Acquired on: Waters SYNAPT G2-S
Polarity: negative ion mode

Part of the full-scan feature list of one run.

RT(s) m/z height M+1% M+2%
121 148.040 5.3e4 - -
121 249.005 3.6e4 - -
121 194.044 3.4e4 - -
121 307.100 2.0e4 - -
121 377.139 2.0e4 - -
121 277.000 1.2e4 - -
121 124.040 1.1e4 - -
121 246.006 1.1e4 - -
121 147.032 3.7e3 - -
121 124.016 3.5e3 - -
121 189.076 2.7e3 - -
124 246.990 3.4e5 - -
124 343.063 1.2e5 - -
124 167.034 7.0e4 - -
124 179.056 5.1e4 - -
124 543.125 3.9e4 25 -
124 363.161 3.1e4 - -
124 175.024 3.1e4 8 -
124 369.077 2.8e4 - -
124 113.024 1.8e4 - -
124 529.110 1.7e4 - -
124 227.102 1.5e4 - -
124 160.040 1.5e4 - -
124 193.034 1.4e4 - -
124 365.044 1.2e4 - -
124 401.102 1.1e4 - -
124 415.117 1.1e4 - -
124 123.045 1.0e4 - -
124 389.103 7.3e3 - -
124 267.094 6.3e3 - -
124 277.036 5.9e3 - -
124 145.061 5.8e3 - -
124 274.036 5.4e3 - -
124 387.124 4.9e3 - -
124 411.086 3.4e3 - -
124 131.035 3.1e3 - -
124 195.029 3.0e3 - -
124 417.133 2.8e3 - -
124 417.097 2.6e3 - -
129 204.980 5.5e5 - -
129 305.030 2.2e5 - -
129 289.036 2.0e4 - -
129 181.050 1.8e4 - -
129 209.043 1.1e4 - -
129 399.087 1.1e4 - -
129 261.085 1.0e4 - -
129 247.026 9.6e3 - -
129 445.201 9.3e3 - -
129 417.169 8.1e3 22 -
129 293.121 7.4e3 - -
129 401.139 6.9e3 26 -
129 180.065 6.4e3 - -
129 413.102 6.1e3 - -
129 123.008 5.9e3 - -
129 565.107 4.8e3 - -
129 306.098 4.1e3 - -
129 162.022 3.8e3 - -
129 145.050 3.6e3 - -
129 225.075 3.6e3 - -
129 455.112 3.5e3 - -
129 387.087 3.2e3 - -
129 403.117 2.5e3 - -
129 435.180 2.4e3 - -
133 188.986 2.6e6 - -
133 109.029 3.4e5 - -
133 371.093 6.2e4 16 -
133 317.030 6.2e4 - -
133 303.014 3.8e4 - -
133 121.029 1.8e4 - -
133 223.059 1.7e4 - -
133 211.060 1.3e4 - -
133 338.084 1.0e4 - -
133 393.075 7.8e3 - -
133 137.060 6.6e3 - -
133 347.093 4.6e3 - -
138 275.020 6.2e5 - -
138 273.005 5.8e5 - -
138 258.990 2.0e5 - -
138 261.005 1.8e5 8 -
138 341.083 1.3e5 - -
138 193.050 1.1e5 - -
138 230.995 6.5e4 - -
138 179.034 4.7e4 - -
138 151.039 2.9e4 - -
138 135.045 2.6e4 - -
138 291.051 1.7e4 - -
138 195.065 1.5e4 - -
138 385.108 1.4e4 - -
138 270.989 1.3e4 - -
138 443.185 7.6e3 27 -
138 419.186 6.8e3 - -
138 162.055 6.7e3 - -
138 149.060 5.7e3 - -
138 383.093 5.7e3 - -
138 333.024 5.2e3 - -
138 213.075 4.5e3 - -
138 191.034 3.4e3 - -
138 439.118 2.9e3 - -
138 303.141 2.8e3 - -
142 361.146 1.9e5 15 -
